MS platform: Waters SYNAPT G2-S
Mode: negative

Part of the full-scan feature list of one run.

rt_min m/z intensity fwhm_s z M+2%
10.55 201.860 4.5e2 8 - -
10.58 365.138 5.0e2 10 - -
10.60 377.160 9.2e2 11 1 -
10.60 369.299 6.8e2 7 - -
10.60 453.392 5.3e2 9 - -
10.60 367.130 4.3e2 7 - -
10.65 279.163 6.6e3 13 1 -
10.65 299.148 5.4e2 14 - -
10.66 381.193 2.1e3 4 1 -
10.66 351.249 1.0e3 3 - -
10.66 411.182 1.0e3 4 - -
10.66 389.160 6.1e2 11 1 -
10.66 409.096 5.0e2 12 - -
10.68 283.263 5.1e3 4 - -
10.68 409.202 2.4e3 5 1 -
10.70 409.308 2.8e3 4 - -
10.71 321.173 6.7e3 15 1 9
10.78 386.235 5.2e2 19 - -
10.80 421.184 5.6e2 9 - -
10.88 383.314 7.9e2 4 - -
10.91 397.224 7.6e3 10 1 8
10.91 379.154 1.3e3 20 - -
10.91 313.175 6.3e2 17 - -
10.93 521.148 1.3e3 10 1 13
10.93 411.091 8.3e2 18 - -
10.93 505.184 5.5e2 7 - -
10.93 479.181 5.1e2 5 - -
10.93 339.200 4.4e2 7 - -
10.95 489.210 1.8e3 10 1 16
10.95 183.012 7.7e2 15 - -
10.97 433.095 5.2e2 13 1 -
10.97 351.135 4.8e2 5 - -
10.98 312.170 5.1e3 19 - -
10.98 323.188 2.0e3 11 1 -
10.98 361.165 1.8e3 9 1 -
10.98 313.163 1.5e3 15 - -
10.98 393.102 8.4e2 8 - -
10.98 467.280 7.6e2 6 1 -
11.01 441.250 3.8e3 10 1 8
11.03 351.138 4.6e2 8 - -
11.05 485.274 2.6e3 9 1 -
11.06 529.300 1.4e3 11 1 -
11.06 573.326 7.1e2 10 1 -
11.17 920.587 9.8e2 6 1 -
11.19 367.213 1.5e3 9 1 -
11.30 183.012 5.3e2 16 - -
11.33 411.239 1.1e3 10 - -
11.33 187.097 4.5e2 123 - -
11.35 904.588 1.2e3 5 - -
11.38 307.193 1.9e3 15 1 -
11.38 362.235 7.0e2 17 - -
11.38 667.511 5.8e2 10 1 -
11.38 405.190 4.7e2 14 - -
11.39 425.107 5.2e2 24 - -
11.43 393.169 1.2e3 24 - -
11.43 455.263 4.9e2 8 - -
11.45 377.242 4.6e2 26 - -
11.46 194.907 5.2e2 14 - -
11.46 144.045 4.9e2 8 - -
11.48 397.330 1.3e3 4 - -
11.50 507.268 1.3e3 61 - -
11.56 819.519 8.1e2 5 - -
11.59 349.204 7.9e2 15 - -
11.61 381.229 4.2e3 11 1 7
11.61 382.231 8.3e2 11 - -
11.61 411.220 7.0e2 5 - -
11.70 224.001 5.9e2 67 - -
11.71 381.171 5.7e2 8 - -
11.74 351.218 6.4e2 14 - -
11.76 327.125 4.8e2 21 - -
11.78 425.254 1.8e3 12 1 -
11.78 341.197 4.3e2 9 - -
11.81 321.209 3.3e3 15 1 -
11.85 411.345 7.5e2 5 - -
11.85 621.431 4.9e2 5 - -
11.86 339.198 7.6e3 26 1 7
11.86 555.278 4.8e2 14 - -
11.86 407.186 4.5e2 23 1 -
11.93 469.280 9.4e2 13 1 -
11.94 433.231 5.4e2 15 - -
11.94 296.946 5.3e2 29 - -
11.99 513.306 6.2e2 8 - -
11.99 595.281 4.7e2 22 - -
12.05 173.999 4.7e2 7 - -
12.06 289.973 7.4e2 33 - -
12.06 395.245 6.0e2 11 - -
12.08 193.086 4.9e2 32 - -
12.11 555.281 4.3e2 10 - -
12.13 400.998 4.6e2 29 - -
12.14 381.172 5.0e2 10 - -
12.23 174.001 5.5e2 6 2 -
12.23 341.140 5.3e2 12 - -
12.25 384.189 5.4e2 17 - -
12.26 365.234 7.8e2 14 - -
12.29 128.928 6.1e2 9 - -
12.33 770.505 8.9e2 17 1 -
12.33 922.604 4.3e2 6 - -
12.36 209.080 4.5e2 18 - -
12.38 986.600 4.2e2 5 - -
12.43 213.976 6.6e2 20 2 -
12.47 858.558 4.6e2 11 1 -
12.53 157.011 4.5e2 7 - -
12.54 906.607 7.2e2 5 1 -
12.56 640.620 4.4e2 8 1 -
12.58 381.171 5.1e2 37 - -
12.58 465.301 4.9e2 30 - -
12.59 200.999 4.5e2 8 - -
12.61 833.510 4.8e2 17 - -
12.63 168.989 4.6e2 25 - -
12.66 695.537 5.0e2 19 - -
12.69 425.360 1.7e3 6 - -
12.73 808.542 8.4e2 24 - -
12.73 255.232 4.8e2 12 - -
12.74 681.526 4.7e2 6 1 -
12.78 834.556 7.5e2 12 - -
12.79 129.976 5.6e2 97 - -
12.81 327.126 5.2e2 15 - -
12.86 102.957 5.1e2 15 - -
12.93 128.928 6.1e2 14 - -
12.94 860.579 6.8e2 9 - -
12.96 860.570 8.2e2 21 - -
12.96 384.189 5.2e2 8 - -
12.98 809.543 5.3e2 27 - -
12.98 264.934 4.4e2 38 - -
13.09 208.990 4.8e2 11 - -
13.16 193.087 6.5e2 15 - -
13.18 865.494 4.5e3 14 1 25
13.18 933.483 4.4e2 10 - -
13.21 439.377 9.8e2 6 1 -
13.26 826.552 7.0e2 9 1 -
13.27 258.991 6.9e3 5 - -
13.27 232.976 3.9e3 4 - -
13.27 166.000 1.7e3 4 - -
13.27 200.986 1.5e3 45 - -
13.27 415.223 1.5e3 10 1 -
13.27 214.966 1.4e3 5 - -
13.27 296.946 1.2e3 5 - -
13.27 135.971 1.0e3 5 - -
13.27 121.029 1.0e3 6 - -
13.27 270.931 7.5e2 11 - -
13.27 248.972 7.4e2 5 - -
13.27 333.006 6.9e2 5 - -
13.27 218.987 6.0e2 7 - -
13.27 238.835 5.4e2 3 - -
13.27 358.997 4.4e2 3 - -
13.29 213.975 7.7e3 4 - -
13.29 353.032 7.2e3 3 - -
13.29 454.949 6.9e3 3 - -
13.29 438.975 6.7e3 3 1 -
13.29 173.997 6.4e3 3 - -
13.29 134.895 6.0e3 4 - -
13.29 400.998 4.9e3 3 - -
13.29 454.969 4.7e3 3 - -
13.29 320.034 3.5e3 3 - -
13.29 205.978 3.5e3 3 - -
13.29 470.943 3.3e3 3 - -
13.29 440.952 3.0e3 3 - -
13.29 254.958 2.9e3 4 - -
13.29 280.973 2.8e3 5 1 -
13.29 160.019 2.5e3 3 - -
13.29 349.001 2.3e3 3 - -
13.29 269.043 1.7e3 3 - -
13.29 199.007 1.6e3 3 - -
13.29 206.986 1.5e3 4 - -
13.29 485.016 1.3e3 3 - -
13.29 252.042 1.0e3 3 - -
13.29 306.918 8.9e2 4 - -
13.29 168.989 8.3e2 5 - -
13.29 149.994 8.2e2 5 - -
13.29 483.270 8.1e2 33 - -
13.29 369.026 6.6e2 3 - -
13.29 117.929 6.0e2 5 - -
13.29 218.997 5.6e2 3 - -
13.29 322.945 5.6e2 3 - -
13.29 253.050 5.2e2 10 - -
13.31 112.985 6.9e3 4 - -
13.31 264.934 1.8e3 4 - -
13.31 452.919 1.7e3 5 - -
13.31 186.929 1.1e3 6 - -
13.31 571.284 6.8e2 5 1 -
13.31 196.947 4.4e2 5 - -
13.33 595.284 2.8e3 5 1 -
13.33 433.233 8.9e2 10 - -
13.33 599.314 7.7e2 4 - -
13.34 793.392 7.5e2 11 - -
13.36 130.966 7.5e3 5 - -
13.36 146.961 3.0e3 5 - -
13.36 145.942 5.3e2 7 - -
13.39 450.843 4.8e2 7 - -
13.42 164.927 5.5e2 10 - -
13.44 184.877 5.0e2 12 - -
13.47 310.857 1.3e3 11 - -
13.47 182.896 7.9e2 6 - -
13.47 170.870 5.4e2 6 - -
13.47 232.976 4.9e2 6 - -
13.47 205.979 4.5e2 8 - -
13.49 199.996 4.6e3 8 2 -
13.49 326.830 1.7e3 5 - -
13.49 207.993 1.1e3 9 - -
13.49 466.813 1.1e3 9 - -
13.49 160.842 8.4e2 5 - -
13.49 162.839 7.2e2 7 - -
13.49 482.784 6.7e2 9 - -
13.49 136.910 6.4e2 8 - -
13.49 328.828 6.2e2 7 - -
13.49 303.860 6.1e2 11 - -
13.49 484.785 5.8e2 5 - -
13.49 126.881 5.2e2 7 - -
13.49 456.786 4.9e2 8 - -
13.49 200.995 4.9e2 8 - -
13.49 231.014 4.6e2 7 - -
13.49 186.855 4.5e2 13 - -
13.51 336.857 5.0e3 9 - -
13.51 180.899 1.6e3 10 - -
13.51 338.858 1.5e3 12 - -
13.51 276.896 7.3e2 17 - -
13.51 422.980 6.6e2 7 - -
13.51 321.042 6.3e2 10 - -
13.51 334.861 6.1e2 7 - -
13.51 213.976 6.0e2 6 - -
13.51 172.867 5.7e2 5 - -
13.51 160.017 4.8e2 3 - -
13.51 138.908 4.4e2 5 - -
13.51 292.868 4.3e2 8 - -
13.53 190.928 7.0e3 11 1 4
13.53 146.938 4.2e3 12 - -
13.53 320.885 3.5e3 14 - -
13.53 102.949 2.2e3 12 - -
13.53 340.834 1.9e3 11 1 28
13.53 342.813 1.1e3 12 - -
13.53 262.857 1.1e3 11 - -
13.53 482.790 9.4e2 7 - -
13.53 408.787 8.3e2 8 - -
13.53 476.772 8.1e2 9 - -
13.53 554.716 7.8e2 6 - -
13.53 408.821 6.3e2 10 - -
13.53 308.862 6.0e2 10 - -
13.53 188.933 5.7e2 9 - -
13.53 215.992 4.7e2 8 - -
13.54 411.975 2.3e3 23 1 -
13.54 194.905 2.1e3 16 1 -
13.54 166.910 5.9e2 15 - -
13.54 298.825 5.8e2 13 - -
13.54 294.829 5.0e2 12 - -
13.57 152.895 2.0e3 31 - -
13.57 196.885 1.8e3 33 1 -
13.57 150.915 1.4e3 14 - -
13.57 187.942 5.1e2 20 - -
13.57 453.784 4.6e2 8 - -
13.59 307.854 1.6e3 16 - -
13.59 263.865 1.1e3 18 - -
13.61 240.910 9.7e2 17 - -
13.61 283.264 4.3e2 49 - -
13.62 326.842 6.4e2 23 - -
13.62 343.914 5.4e2 26 - -
13.62 134.865 5.0e2 20 - -
13.66 168.890 9.5e2 33 - -
13.66 180.973 5.3e2 20 - -
13.69 352.851 6.0e2 26 - -
13.69 151.923 5.9e2 22 - -
13.69 112.985 5.0e2 14 - -
13.69 437.809 4.4e2 9 - -
13.69 289.884 4.3e2 25 - -
13.71 352.853 7.9e2 18 - -
13.71 195.913 7.0e2 24 - -
13.71 217.861 5.2e2 6 - -
13.73 161.926 4.9e2 8 - -
13.75 101.941 7.7e2 24 - -
13.75 207.931 7.0e2 26 - -
13.77 145.931 3.6e3 26 - -
13.77 264.872 5.8e2 30 - -
13.77 229.874 5.0e2 13 - -
13.81 235.926 2.0e3 23 1 -
13.81 243.878 4.3e2 23 - -
13.84 291.864 6.7e2 57 - -
13.86 197.892 9.4e2 39 - -
13.86 371.839 5.8e2 27 - -
13.86 232.875 5.3e2 16 - -
13.87 241.882 1.9e3 46 - -
13.87 248.846 4.6e2 39 - -
13.87 151.887 4.3e2 34 - -
13.87 310.869 4.2e2 24 - -
13.89 270.828 1.1e3 49 - -
13.94 309.869 5.4e2 13 - -
13.94 358.808 4.3e2 20 - -
14.02 315.824 6.5e2 17 - -
14.14 278.879 7.7e2 23 - -
14.14 365.807 5.7e2 36 - -
14.15 389.768 5.0e2 12 - -
14.19 315.825 8.5e2 39 - -
14.19 330.840 5.5e2 22 - -
14.19 213.887 4.6e2 11 - -
14.22 247.838 1.8e3 51 - -
14.26 232.874 7.1e2 37 - -
14.35 219.845 5.8e2 33 - -
14.49 254.856 9.0e2 68 - -
